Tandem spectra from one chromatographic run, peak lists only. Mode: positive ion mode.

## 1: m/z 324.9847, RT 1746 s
- {94.989, 7%}
- {109.059, 8%}
- {111.043, 6%}
- {122.987, 6%}
- {137.097, 8%}
- {164.922, 11%}
- {205.126, 8%}
- {240.294, 7%}
- {265.215, 16%}
- {267.233, 8%}
- {269.210, 8%}
- {282.267, 9%}
- {283.155, 9%}
- {289.331, 27%}
- {296.331, 9%}
- {306.314, 35%}
- {307.258, 100%}
- {308.307, 8%}

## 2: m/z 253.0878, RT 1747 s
- {59.043, 20%}
- {123.110, 8%}
- {137.125, 8%}
- {138.102, 6%}
- {139.040, 6%}
- {151.015, 7%}
- {153.137, 5%}
- {165.083, 5%}
- {169.021, 7%}
- {179.125, 8%}
- {193.009, 43%}
- {194.995, 78%}
- {196.106, 23%}
- {210.916, 65%}
- {217.245, 13%}
- {234.211, 5%}
- {235.147, 100%}
- {236.239, 16%}

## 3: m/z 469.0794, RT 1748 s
- {329.210, 8%}
- {337.038, 8%}
- {339.337, 11%}
- {350.303, 11%}
- {384.091, 8%}
- {395.341, 14%}
- {408.374, 22%}
- {409.426, 23%}
- {410.480, 26%}
- {411.457, 11%}
- {413.228, 27%}
- {414.161, 8%}
- {433.512, 12%}
- {434.496, 10%}
- {441.349, 10%}
- {450.388, 68%}
- {451.372, 100%}
- {452.447, 25%}

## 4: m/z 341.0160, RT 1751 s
- {109.076, 8%}
- {123.082, 7%}
- {193.102, 8%}
- {209.012, 6%}
- {239.280, 8%}
- {257.223, 6%}
- {267.216, 10%}
- {281.246, 12%}
- {282.263, 34%}
- {283.237, 18%}
- {285.294, 8%}
- {296.768, 8%}
- {299.248, 15%}
- {322.330, 14%}
- {323.285, 100%}
- {324.219, 12%}
- {325.046, 61%}
- {326.055, 21%}

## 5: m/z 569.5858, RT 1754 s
- {104.934, 2%}
- {115.947, 2%}
- {128.953, 9%}
- {164.920, 4%}
- {284.294, 46%}
- {285.298, 100%}
- {286.301, 48%}
- {383.065, 3%}
- {466.996, 3%}
- {525.467, 3%}

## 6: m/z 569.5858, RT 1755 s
- {284.288, 50%}
- {285.275, 100%}
- {286.251, 52%}

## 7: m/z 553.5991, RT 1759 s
- {184.003, 10%}
- {266.778, 5%}
- {269.064, 5%}
- {468.443, 9%}
- {469.440, 11%}
- {490.258, 7%}
- {492.874, 5%}
- {493.495, 35%}
- {494.429, 13%}
- {495.489, 8%}
- {497.441, 9%}
- {508.605, 6%}
- {509.486, 5%}
- {517.651, 10%}
- {519.622, 5%}
- {535.484, 100%}
- {536.447, 28%}
- {537.577, 8%}

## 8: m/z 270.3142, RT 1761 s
- {57.065, 21%}
- {85.077, 100%}
- {99.054, 8%}
- {123.074, 4%}
- {127.126, 5%}
- {151.987, 4%}
- {197.177, 5%}
- {206.971, 6%}
- {208.189, 4%}
- {210.103, 19%}
- {212.133, 24%}
- {224.193, 5%}
- {228.180, 13%}
- {234.170, 15%}
- {252.232, 69%}
- {253.181, 87%}
- {253.831, 7%}
- {270.311, 54%}

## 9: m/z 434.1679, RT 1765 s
- {95.085, 3%}
- {98.984, 5%}
- {123.115, 2%}
- {128.953, 6%}
- {149.044, 3%}
- {151.148, 2%}
- {163.060, 12%}
- {181.071, 3%}
- {237.079, 100%}
- {344.014, 5%}
- {345.010, 3%}
- {346.014, 6%}
- {364.022, 4%}
- {392.032, 2%}

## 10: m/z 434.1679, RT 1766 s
- {237.024, 34%}
- {322.954, 3%}
- {344.033, 2%}
- {345.078, 4%}
- {346.038, 5%}
- {376.462, 2%}
- {385.092, 100%}
- {415.391, 4%}
- {416.467, 13%}
- {417.154, 17%}

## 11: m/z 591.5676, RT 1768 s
- {184.097, 5%}
- {306.312, 47%}
- {307.301, 100%}
- {308.318, 62%}
- {309.198, 5%}
- {478.471, 4%}
- {503.413, 6%}
- {505.511, 18%}
- {506.686, 13%}
- {507.481, 7%}
- {510.178, 7%}
- {517.572, 5%}
- {531.535, 15%}
- {532.471, 6%}
- {533.453, 13%}
- {555.513, 9%}
- {573.525, 36%}
- {574.455, 31%}

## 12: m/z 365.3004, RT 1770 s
- {109.034, 5%}
- {112.940, 4%}
- {122.947, 8%}
- {165.125, 6%}
- {239.260, 5%}
- {253.215, 5%}
- {277.238, 6%}
- {291.301, 9%}
- {295.199, 5%}
- {297.126, 11%}
- {305.225, 10%}
- {307.255, 23%}
- {315.198, 5%}
- {319.349, 8%}
- {323.279, 4%}
- {329.375, 12%}
- {347.329, 100%}
- {348.305, 15%}

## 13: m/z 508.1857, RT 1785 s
- {239.226, 8%}
- {296.320, 8%}
- {341.421, 11%}
- {389.444, 8%}
- {421.399, 26%}
- {423.319, 16%}
- {433.426, 11%}
- {445.408, 19%}
- {447.489, 25%}
- {448.515, 17%}
- {450.297, 29%}
- {451.182, 9%}
- {472.520, 18%}
- {489.534, 87%}
- {490.448, 100%}
- {491.259, 50%}
- {492.224, 12%}
- {499.843, 19%}

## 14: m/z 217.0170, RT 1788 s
- {95.024, 4%}
- {101.057, 4%}
- {110.992, 11%}
- {115.046, 9%}
- {129.009, 11%}
- {129.970, 3%}
- {132.943, 5%}
- {154.986, 81%}
- {157.096, 100%}
- {158.002, 23%}
- {158.969, 5%}
- {161.102, 6%}
- {173.041, 68%}
- {175.144, 12%}
- {175.938, 21%}
- {189.158, 12%}
- {199.003, 96%}
- {199.919, 5%}

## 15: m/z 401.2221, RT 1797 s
- {289.106, 4%}
- {300.310, 3%}
- {311.343, 5%}
- {345.182, 100%}
- {346.227, 8%}
- {355.371, 2%}
- {365.374, 3%}
- {383.391, 14%}
- {392.952, 2%}

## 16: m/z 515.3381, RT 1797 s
- {128.953, 3%}
- {347.137, 5%}
- {385.191, 4%}
- {403.202, 20%}
- {441.254, 38%}
- {459.265, 100%}

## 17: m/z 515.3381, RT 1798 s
- {383.238, 2%}
- {441.320, 30%}
- {455.460, 4%}
- {458.487, 2%}
- {459.367, 100%}
- {496.762, 3%}
- {497.467, 22%}
- {498.393, 4%}

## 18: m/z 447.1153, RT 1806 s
- {95.085, 4%}
- {109.101, 4%}
- {123.116, 4%}
- {128.953, 8%}
- {147.066, 13%}
- {149.045, 28%}
- {149.060, 5%}
- {151.041, 10%}
- {181.026, 35%}
- {225.043, 5%}
- {326.984, 10%}
- {341.018, 18%}
- {342.018, 17%}
- {343.015, 100%}
- {359.028, 11%}
- {360.027, 9%}
- {361.026, 63%}
- {391.202, 6%}

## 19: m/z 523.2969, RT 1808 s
- {115.020, 3%}
- {116.976, 24%}
- {193.109, 12%}
- {221.092, 18%}
- {297.214, 5%}
- {309.262, 6%}
- {324.255, 2%}
- {325.232, 48%}
- {400.398, 6%}
- {401.275, 100%}
- {445.353, 3%}
- {463.502, 4%}
- {465.403, 2%}
- {505.492, 11%}
- {506.571, 2%}

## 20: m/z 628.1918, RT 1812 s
- {206.997, 6%}
- {222.974, 37%}
- {225.023, 3%}
- {240.866, 3%}
- {297.099, 3%}
- {341.346, 6%}
- {355.096, 25%}
- {371.086, 100%}
- {389.091, 3%}
- {429.191, 3%}
- {445.104, 35%}
- {569.399, 4%}
- {577.128, 2%}
- {592.039, 2%}
- {593.156, 29%}
- {609.419, 3%}
- {610.523, 6%}
- {611.371, 6%}

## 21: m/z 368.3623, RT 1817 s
- {125.159, 2%}
- {287.064, 2%}
- {308.355, 4%}
- {309.258, 3%}
- {326.392, 3%}
- {327.232, 2%}
- {332.338, 5%}
- {333.325, 2%}
- {340.399, 100%}
- {350.399, 37%}
- {351.362, 5%}

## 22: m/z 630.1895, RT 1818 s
- {206.942, 7%}
- {222.985, 33%}
- {223.977, 13%}
- {224.948, 25%}
- {355.033, 14%}
- {356.023, 12%}
- {357.035, 25%}
- {371.085, 56%}
- {372.077, 39%}
- {373.066, 100%}
- {391.042, 4%}
- {445.096, 16%}
- {446.166, 11%}
- {447.126, 46%}
- {594.404, 10%}
- {595.148, 53%}
- {612.533, 10%}
- {613.278, 6%}

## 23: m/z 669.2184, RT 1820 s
- {297.149, 25%}
- {311.365, 34%}
- {340.181, 25%}
- {357.175, 20%}
- {447.189, 20%}
- {477.531, 21%}
- {544.828, 23%}
- {570.613, 24%}
- {571.684, 55%}
- {583.801, 55%}
- {584.619, 36%}
- {587.471, 28%}
- {608.974, 40%}
- {611.477, 18%}
- {613.468, 39%}
- {623.739, 22%}
- {651.480, 33%}
- {660.945, 100%}

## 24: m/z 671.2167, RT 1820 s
- {312.156, 30%}
- {330.258, 36%}
- {488.235, 30%}
- {521.490, 25%}
- {550.607, 32%}
- {551.545, 36%}
- {573.777, 24%}
- {586.266, 40%}
- {587.130, 26%}
- {590.781, 42%}
- {609.519, 30%}
- {614.613, 35%}
- {626.628, 27%}
- {627.540, 40%}
- {630.628, 69%}
- {644.557, 30%}
- {653.187, 53%}
- {654.456, 100%}

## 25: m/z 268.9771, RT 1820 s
- {97.100, 1%}
- {101.138, 1%}
- {104.992, 2%}
- {121.101, 1%}
- {123.117, 1%}
- {124.141, 1%}
- {128.952, 1%}
- {135.116, 1%}
- {165.923, 1%}
- {178.989, 1%}
- {227.802, 1%}
- {233.226, 2%}
- {251.235, 1%}
- {252.239, 1%}
- {252.965, 1%}
- {261.220, 1%}
- {268.978, 100%}

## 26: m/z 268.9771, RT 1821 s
- {128.073, 4%}
- {135.100, 3%}
- {142.134, 4%}
- {149.077, 3%}
- {155.165, 4%}
- {163.155, 6%}
- {165.147, 3%}
- {169.165, 3%}
- {177.202, 4%}
- {181.110, 4%}
- {184.170, 5%}
- {187.000, 11%}
- {195.173, 3%}
- {223.157, 4%}
- {233.210, 48%}
- {234.284, 14%}
- {251.230, 100%}
- {252.299, 24%}

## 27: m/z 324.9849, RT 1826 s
- {97.129, 4%}
- {111.072, 4%}
- {123.126, 6%}
- {137.063, 4%}
- {185.200, 4%}
- {199.056, 6%}
- {213.191, 9%}
- {223.251, 3%}
- {227.203, 8%}
- {241.238, 7%}
- {264.976, 10%}
- {267.267, 5%}
- {269.244, 9%}
- {289.276, 22%}
- {293.322, 4%}
- {306.331, 15%}
- {307.288, 100%}
- {308.304, 5%}

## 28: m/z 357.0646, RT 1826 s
- {266.999, 7%}
- {267.999, 10%}
- {268.996, 16%}
- {270.974, 1%}
- {285.009, 9%}
- {286.010, 14%}
- {287.007, 21%}
- {340.040, 1%}
- {341.036, 1%}
- {357.067, 100%}

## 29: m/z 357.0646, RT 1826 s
- {266.978, 31%}
- {267.967, 30%}
- {268.982, 100%}
- {270.007, 3%}
- {270.950, 7%}
- {284.976, 10%}
- {285.989, 10%}
- {286.993, 26%}
- {338.361, 3%}
- {339.312, 5%}
- {340.084, 2%}
- {341.036, 9%}

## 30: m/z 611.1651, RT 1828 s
- {282.128, 5%}
- {355.124, 60%}
- {356.125, 100%}
- {371.196, 4%}
- {372.209, 6%}
- {426.388, 5%}
- {465.458, 4%}
- {490.141, 5%}
- {526.100, 6%}
- {551.521, 5%}
- {553.514, 9%}
- {568.337, 4%}
- {569.087, 5%}
- {575.727, 5%}
- {578.382, 5%}
- {592.799, 15%}
- {593.666, 38%}
- {594.542, 10%}

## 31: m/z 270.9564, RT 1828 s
- {102.871, 88%}
- {179.872, 100%}
- {196.797, 77%}

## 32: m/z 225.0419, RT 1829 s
- {207.032, 12%}
- {208.033, 4%}
- {209.028, 100%}
- {211.008, 13%}

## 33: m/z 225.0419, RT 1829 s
- {207.031, 14%}
- {208.069, 11%}
- {208.961, 100%}
- {209.911, 2%}
- {210.924, 9%}

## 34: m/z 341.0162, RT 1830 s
- {81.051, 12%}
- {83.092, 5%}
- {85.106, 6%}
- {95.021, 13%}
- {97.037, 19%}
- {109.081, 15%}
- {111.105, 10%}
- {123.023, 11%}
- {137.132, 7%}
- {151.095, 7%}
- {155.058, 5%}
- {228.169, 10%}
- {267.196, 25%}
- {285.223, 52%}
- {312.332, 5%}
- {322.325, 6%}
- {323.271, 13%}
- {324.955, 100%}

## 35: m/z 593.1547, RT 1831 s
- {281.123, 3%}
- {284.350, 16%}
- {310.382, 2%}
- {355.088, 100%}
- {371.128, 10%}
- {517.435, 3%}
- {533.535, 3%}
- {574.560, 4%}
- {575.561, 12%}
- {577.340, 8%}
- {584.940, 5%}

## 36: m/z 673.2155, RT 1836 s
- {305.038, 24%}
- {459.301, 27%}
- {475.387, 25%}
- {484.532, 22%}
- {559.378, 22%}
- {575.496, 21%}
- {588.100, 36%}
- {591.215, 19%}
- {601.533, 24%}
- {615.313, 47%}
- {629.421, 43%}
- {638.530, 45%}
- {643.469, 22%}
- {650.413, 22%}
- {654.901, 48%}
- {655.702, 76%}
- {656.811, 97%}
- {658.215, 100%}

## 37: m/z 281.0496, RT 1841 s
- {142.089, 3%}
- {151.087, 2%}
- {156.138, 3%}
- {165.137, 6%}
- {170.154, 4%}
- {179.206, 3%}
- {184.210, 3%}
- {198.224, 3%}
- {221.193, 5%}
- {245.244, 37%}
- {246.233, 14%}
- {262.318, 3%}
- {263.249, 100%}
- {264.247, 38%}

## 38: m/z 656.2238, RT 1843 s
- {137.000, 10%}
- {184.073, 4%}
- {211.019, 39%}
- {212.020, 12%}
- {223.064, 6%}
- {285.037, 11%}
- {286.039, 8%}
- {355.068, 20%}
- {359.057, 5%}
- {372.224, 5%}
- {394.082, 5%}
- {434.075, 4%}
- {467.102, 31%}
- {468.102, 100%}
- {541.120, 16%}
- {542.120, 100%}
- {589.448, 4%}
- {616.140, 44%}

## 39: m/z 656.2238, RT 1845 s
- {207.004, 5%}
- {210.978, 6%}
- {223.043, 23%}
- {224.997, 3%}
- {285.028, 3%}
- {297.084, 5%}
- {355.105, 36%}
- {371.135, 100%}
- {389.027, 3%}
- {429.206, 5%}
- {445.164, 38%}
- {467.071, 6%}
- {468.205, 12%}
- {541.268, 3%}
- {542.209, 25%}
- {593.146, 15%}
- {638.540, 4%}
- {639.481, 7%}

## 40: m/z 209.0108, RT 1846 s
- {83.050, 2%}
- {95.133, 2%}
- {113.017, 3%}
- {121.104, 2%}
- {135.138, 4%}
- {149.041, 11%}
- {149.956, 3%}
- {153.074, 5%}
- {163.174, 2%}
- {167.021, 9%}
- {168.049, 8%}
- {173.154, 4%}
- {191.160, 76%}
- {192.961, 100%}
- {194.003, 15%}
- {195.000, 6%}

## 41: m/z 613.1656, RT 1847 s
- {328.818, 19%}
- {355.196, 24%}
- {356.246, 49%}
- {357.150, 54%}
- {358.170, 29%}
- {367.291, 15%}
- {486.908, 15%}
- {528.212, 20%}
- {539.511, 26%}
- {550.731, 16%}
- {553.428, 32%}
- {554.783, 16%}
- {570.457, 16%}
- {576.722, 14%}
- {582.809, 20%}
- {594.904, 77%}
- {595.544, 100%}
- {596.337, 48%}

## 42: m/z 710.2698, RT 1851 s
- {223.037, 13%}
- {329.247, 14%}
- {355.127, 19%}
- {371.124, 24%}
- {403.261, 78%}
- {404.363, 24%}
- {411.282, 13%}
- {444.978, 8%}
- {625.310, 9%}
- {635.601, 100%}
- {636.586, 60%}
- {649.282, 12%}
- {650.600, 11%}
- {652.750, 14%}
- {660.734, 7%}
- {691.572, 13%}
- {692.581, 51%}
- {693.573, 7%}

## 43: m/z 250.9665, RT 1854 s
- {100.026, 1%}
- {123.079, 1%}
- {130.126, 1%}
- {137.133, 1%}
- {170.077, 1%}
- {210.012, 1%}
- {210.031, 1%}
- {211.990, 1%}
- {223.976, 3%}
- {227.022, 1%}
- {227.040, 1%}
- {228.025, 1%}
- {233.152, 1%}
- {233.227, 1%}
- {241.987, 11%}
- {250.968, 100%}

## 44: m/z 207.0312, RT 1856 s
- {81.001, 5%}
- {113.011, 5%}
- {123.924, 7%}
- {129.044, 10%}
- {137.140, 8%}
- {147.058, 5%}
- {149.066, 9%}
- {150.045, 5%}
- {151.172, 7%}
- {162.982, 8%}
- {165.142, 15%}
- {166.019, 27%}
- {179.047, 5%}
- {188.090, 7%}
- {189.191, 44%}
- {192.936, 100%}
- {194.001, 7%}
- {197.032, 8%}

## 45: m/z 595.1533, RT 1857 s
- {298.287, 100%}
- {299.290, 3%}
- {355.119, 24%}
- {356.046, 18%}
- {357.050, 43%}
- {373.111, 7%}
- {449.387, 3%}
- {513.305, 3%}
- {519.313, 3%}
- {534.332, 3%}
- {535.258, 4%}
- {537.397, 3%}
- {551.424, 4%}
- {559.208, 8%}
- {576.682, 11%}
- {577.542, 20%}
- {578.589, 4%}
- {579.223, 7%}

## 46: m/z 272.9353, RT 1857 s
- {135.089, 23%}
- {138.083, 12%}
- {143.142, 6%}
- {149.195, 11%}
- {173.175, 11%}
- {189.242, 6%}
- {195.016, 7%}
- {201.067, 15%}
- {211.099, 6%}
- {213.090, 9%}
- {215.140, 13%}
- {216.246, 15%}
- {217.188, 17%}
- {231.144, 15%}
- {241.238, 19%}
- {245.284, 16%}
- {255.178, 100%}
- {256.221, 41%}

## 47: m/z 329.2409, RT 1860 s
- {174.986, 16%}
- {183.052, 9%}
- {189.031, 10%}
- {195.119, 8%}
- {197.211, 11%}
- {209.137, 8%}
- {250.998, 45%}
- {253.039, 76%}
- {255.219, 20%}
- {269.191, 13%}
- {273.194, 10%}
- {284.282, 11%}
- {287.239, 12%}
- {298.329, 83%}
- {299.328, 25%}
- {310.375, 43%}
- {311.313, 100%}
- {312.210, 11%}

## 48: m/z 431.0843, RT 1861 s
- {311.253, 5%}
- {319.034, 2%}
- {320.839, 3%}
- {341.002, 17%}
- {342.043, 18%}
- {343.000, 100%}
- {359.018, 2%}
- {360.038, 3%}
- {360.999, 15%}
- {413.322, 3%}

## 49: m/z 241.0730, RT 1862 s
- {95.086, 34%}
- {109.101, 40%}
- {124.024, 28%}
- {139.112, 35%}
- {160.873, 28%}
- {181.169, 93%}
- {182.173, 47%}
- {198.943, 100%}
- {205.194, 48%}
- {206.195, 36%}
- {223.130, 51%}
- {223.146, 58%}
- {223.206, 54%}
- {224.212, 35%}

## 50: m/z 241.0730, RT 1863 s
- {59.043, 3%}
- {97.090, 3%}
- {111.086, 5%}
- {123.116, 4%}
- {125.131, 4%}
- {149.096, 3%}
- {153.051, 5%}
- {181.144, 18%}
- {182.182, 4%}
- {183.181, 4%}
- {185.044, 5%}
- {187.189, 3%}
- {195.175, 5%}
- {198.993, 8%}
- {205.190, 29%}
- {220.020, 3%}
- {223.093, 100%}
- {224.150, 7%}

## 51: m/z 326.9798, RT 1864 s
- {123.093, 5%}
- {133.035, 11%}
- {175.017, 10%}
- {177.025, 7%}
- {221.059, 5%}
- {239.176, 11%}
- {250.954, 72%}
- {253.212, 6%}
- {257.286, 6%}
- {265.202, 5%}
- {267.162, 24%}
- {271.194, 6%}
- {285.264, 6%}
- {291.227, 6%}
- {296.317, 10%}
- {308.376, 33%}
- {309.355, 100%}
- {310.277, 5%}

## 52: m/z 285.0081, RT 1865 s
- {89.054, 9%}
- {96.992, 4%}
- {103.077, 6%}
- {159.119, 4%}
- {173.195, 5%}
- {177.180, 5%}
- {210.219, 5%}
- {215.210, 4%}
- {223.142, 4%}
- {225.199, 6%}
- {227.245, 6%}
- {230.248, 5%}
- {250.309, 6%}
- {265.270, 6%}
- {267.193, 12%}
- {268.280, 100%}
- {269.178, 22%}
- {270.057, 26%}

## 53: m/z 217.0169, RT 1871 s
- {110.929, 5%}
- {115.088, 13%}
- {119.032, 3%}
- {128.952, 6%}
- {133.077, 6%}
- {155.023, 47%}
- {155.832, 5%}
- {157.041, 100%}
- {158.083, 13%}
- {158.848, 7%}
- {161.071, 18%}
- {172.999, 57%}
- {174.975, 14%}
- {175.942, 12%}
- {185.030, 8%}
- {189.177, 7%}
- {198.084, 10%}
- {199.058, 64%}

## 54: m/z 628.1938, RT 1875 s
- {206.980, 6%}
- {223.031, 40%}
- {225.035, 3%}
- {297.045, 3%}
- {341.384, 2%}
- {355.107, 27%}
- {371.127, 100%}
- {389.200, 4%}
- {445.130, 35%}
- {591.811, 2%}
- {593.203, 32%}
- {609.399, 3%}
- {610.576, 5%}
- {611.425, 4%}

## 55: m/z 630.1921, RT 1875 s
- {206.986, 9%}
- {223.011, 47%}
- {224.096, 16%}
- {225.018, 34%}
- {299.271, 8%}
- {355.093, 17%}
- {356.094, 13%}
- {357.189, 37%}
- {371.085, 71%}
- {372.125, 47%}
- {373.097, 100%}
- {445.106, 16%}
- {446.250, 16%}
- {447.122, 60%}
- {594.223, 8%}
- {595.189, 62%}
- {612.531, 24%}
- {613.241, 16%}

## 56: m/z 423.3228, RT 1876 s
- {127.104, 6%}
- {140.092, 6%}
- {319.368, 8%}
- {335.317, 5%}
- {349.311, 6%}
- {361.326, 6%}
- {363.257, 19%}
- {365.353, 10%}
- {366.670, 5%}
- {367.347, 8%}
- {377.326, 9%}
- {382.309, 24%}
- {387.316, 7%}
- {404.401, 7%}
- {405.390, 100%}
- {406.391, 15%}
- {414.865, 4%}
- {423.327, 44%}

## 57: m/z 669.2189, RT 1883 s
- {295.280, 42%}
- {329.256, 16%}
- {385.082, 17%}
- {544.521, 19%}
- {545.604, 28%}
- {571.572, 20%}
- {581.426, 17%}
- {593.577, 18%}
- {607.450, 21%}
- {608.650, 17%}
- {609.615, 48%}
- {610.866, 19%}
- {611.515, 36%}
- {613.302, 25%}
- {633.223, 25%}
- {650.617, 40%}
- {651.558, 87%}
- {652.365, 100%}

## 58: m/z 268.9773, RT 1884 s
- {109.081, 5%}
- {123.107, 3%}
- {137.127, 5%}
- {155.042, 3%}
- {163.191, 3%}
- {170.144, 3%}
- {177.082, 3%}
- {186.975, 9%}
- {195.211, 3%}
- {207.144, 3%}
- {209.096, 7%}
- {212.213, 4%}
- {223.136, 3%}
- {226.986, 5%}
- {233.204, 47%}
- {234.271, 19%}
- {251.185, 100%}
- {252.204, 32%}

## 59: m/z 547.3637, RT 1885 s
- {257.072, 5%}
- {353.039, 6%}
- {443.067, 7%}
- {459.002, 10%}
- {471.213, 5%}
- {485.373, 11%}
- {486.471, 6%}
- {487.428, 29%}
- {488.379, 6%}
- {489.391, 22%}
- {490.356, 7%}
- {501.432, 8%}
- {503.417, 9%}
- {511.548, 12%}
- {524.801, 5%}
- {528.486, 20%}
- {529.508, 100%}
- {530.371, 41%}

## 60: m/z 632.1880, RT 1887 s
- {121.101, 8%}
- {169.025, 6%}
- {184.073, 46%}
- {210.235, 6%}
- {264.138, 6%}
- {280.931, 6%}
- {296.087, 6%}
- {323.226, 45%}
- {341.236, 8%}
- {345.176, 17%}
- {350.951, 6%}
- {364.281, 27%}
- {390.300, 10%}
- {476.406, 53%}
- {477.410, 15%}
- {502.424, 14%}
- {519.412, 100%}
- {520.419, 26%}

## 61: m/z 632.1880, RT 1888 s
- {323.310, 6%}
- {347.192, 20%}
- {348.242, 9%}
- {364.394, 5%}
- {373.140, 9%}
- {375.132, 6%}
- {390.435, 5%}
- {476.513, 25%}
- {477.571, 6%}
- {518.770, 6%}
- {519.482, 100%}
- {520.470, 36%}
- {573.504, 9%}
- {574.493, 4%}
- {597.326, 7%}
- {613.604, 25%}
- {614.555, 22%}
- {615.499, 6%}

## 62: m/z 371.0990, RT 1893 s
- {116.968, 11%}
- {159.015, 3%}
- {192.897, 2%}
- {195.036, 100%}
- {266.999, 6%}
- {268.949, 7%}
- {285.009, 8%}
- {310.996, 8%}
- {329.007, 10%}
- {340.357, 6%}
- {353.043, 5%}
- {355.069, 17%}

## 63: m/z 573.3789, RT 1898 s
- {266.970, 17%}
- {379.288, 13%}
- {452.508, 11%}
- {455.208, 10%}
- {475.689, 10%}
- {485.396, 11%}
- {497.249, 11%}
- {513.256, 35%}
- {513.870, 13%}
- {515.377, 47%}
- {527.663, 10%}
- {528.666, 10%}
- {529.404, 10%}
- {536.792, 11%}
- {537.629, 9%}
- {554.529, 34%}
- {555.447, 100%}
- {556.467, 35%}

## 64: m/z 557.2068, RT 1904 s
- {183.128, 13%}
- {340.026, 12%}
- {357.320, 6%}
- {363.338, 2%}
- {472.172, 8%}
- {497.208, 3%}
- {499.451, 3%}
- {538.456, 6%}
- {540.053, 100%}

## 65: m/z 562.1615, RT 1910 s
- {361.337, 100%}
- {362.386, 21%}
- {421.507, 10%}
- {426.345, 10%}
- {461.460, 9%}
- {475.244, 20%}
- {477.516, 15%}
- {501.470, 27%}
- {502.425, 32%}
- {503.572, 14%}
- {504.548, 14%}
- {505.448, 10%}
- {516.403, 79%}
- {517.424, 64%}
- {520.545, 13%}
- {543.668, 67%}
- {544.550, 86%}
- {545.499, 21%}

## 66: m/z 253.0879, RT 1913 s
- {59.062, 24%}
- {81.110, 6%}
- {95.119, 5%}
- {122.929, 5%}
- {125.047, 5%}
- {138.093, 8%}
- {165.129, 5%}
- {168.982, 10%}
- {171.123, 6%}
- {175.019, 5%}
- {192.907, 55%}
- {195.000, 54%}
- {196.127, 21%}
- {197.041, 8%}
- {210.923, 78%}
- {217.196, 13%}
- {235.128, 100%}
- {236.183, 18%}

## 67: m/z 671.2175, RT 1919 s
- {342.292, 13%}
- {387.200, 14%}
- {496.818, 31%}
- {503.896, 19%}
- {520.472, 24%}
- {573.517, 17%}
- {586.118, 31%}
- {589.279, 23%}
- {599.230, 14%}
- {608.546, 21%}
- {611.361, 32%}
- {613.017, 23%}
- {613.874, 21%}
- {627.425, 18%}
- {635.504, 14%}
- {641.593, 13%}
- {653.280, 100%}
- {654.464, 30%}

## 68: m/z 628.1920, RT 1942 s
- {223.044, 52%}
- {341.318, 28%}
- {342.324, 8%}
- {355.053, 43%}
- {371.099, 100%}
- {445.155, 38%}
- {453.357, 20%}
- {542.965, 17%}
- {565.833, 6%}
- {567.791, 10%}
- {570.580, 7%}
- {583.303, 7%}
- {584.357, 7%}
- {592.574, 9%}
- {593.348, 36%}
- {609.629, 18%}
- {610.690, 28%}
- {611.637, 22%}

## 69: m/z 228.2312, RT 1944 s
- {88.087, 11%}
- {102.099, 11%}
- {111.105, 9%}
- {112.024, 7%}
- {128.092, 44%}
- {130.936, 6%}
- {140.887, 14%}
- {142.019, 7%}
- {155.059, 7%}
- {168.038, 25%}
- {169.132, 10%}
- {170.218, 23%}
- {171.104, 5%}
- {182.098, 10%}
- {193.218, 20%}
- {200.214, 10%}
- {210.186, 72%}
- {211.151, 100%}

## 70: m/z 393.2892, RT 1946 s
- {71.050, 16%}
- {113.080, 27%}
- {114.073, 20%}
- {123.074, 6%}
- {148.993, 100%}
- {149.981, 88%}
- {151.001, 48%}
- {167.108, 15%}
- {168.004, 18%}
- {169.030, 15%}
- {262.295, 9%}
- {263.197, 12%}
- {279.193, 21%}
- {280.196, 66%}
- {281.159, 97%}
- {335.409, 22%}
- {375.400, 51%}
- {376.372, 12%}

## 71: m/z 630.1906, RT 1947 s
- {100.111, 9%}
- {119.028, 7%}
- {128.952, 13%}
- {140.144, 8%}
- {166.014, 6%}
- {238.999, 19%}
- {240.225, 6%}
- {264.056, 7%}
- {454.972, 18%}
- {470.792, 7%}
- {476.404, 16%}
- {490.422, 14%}
- {517.387, 9%}
- {518.403, 100%}
- {530.072, 7%}
- {543.349, 11%}
- {573.304, 11%}
- {601.610, 6%}

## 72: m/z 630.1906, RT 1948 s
- {363.340, 6%}
- {371.179, 9%}
- {373.125, 8%}
- {447.141, 9%}
- {475.460, 10%}
- {476.450, 15%}
- {490.457, 10%}
- {491.452, 5%}
- {517.349, 31%}
- {518.422, 100%}
- {543.360, 6%}
- {570.358, 6%}
- {571.532, 6%}
- {573.436, 5%}
- {594.993, 7%}
- {611.651, 12%}
- {612.513, 23%}
- {613.440, 9%}

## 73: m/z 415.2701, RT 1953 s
- {171.005, 12%}
- {172.008, 6%}
- {189.016, 23%}
- {190.019, 12%}
- {301.141, 47%}
- {302.144, 100%}
- {303.146, 11%}
- {344.976, 2%}
- {415.272, 49%}

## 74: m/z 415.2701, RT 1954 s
- {170.903, 4%}
- {301.127, 48%}
- {302.133, 100%}
- {303.138, 20%}
- {327.106, 4%}
- {397.190, 7%}
- {415.270, 83%}

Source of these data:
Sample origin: Homo sapiens
MS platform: LTQ Orbitrap Velos
Study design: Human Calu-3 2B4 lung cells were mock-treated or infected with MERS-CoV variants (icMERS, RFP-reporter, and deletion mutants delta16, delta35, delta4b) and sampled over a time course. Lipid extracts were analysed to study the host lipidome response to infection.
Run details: treatment: mock infection; method: lipidomics, positive mode; time: 24 hours; material: Calu-3 2B4 cells
Study: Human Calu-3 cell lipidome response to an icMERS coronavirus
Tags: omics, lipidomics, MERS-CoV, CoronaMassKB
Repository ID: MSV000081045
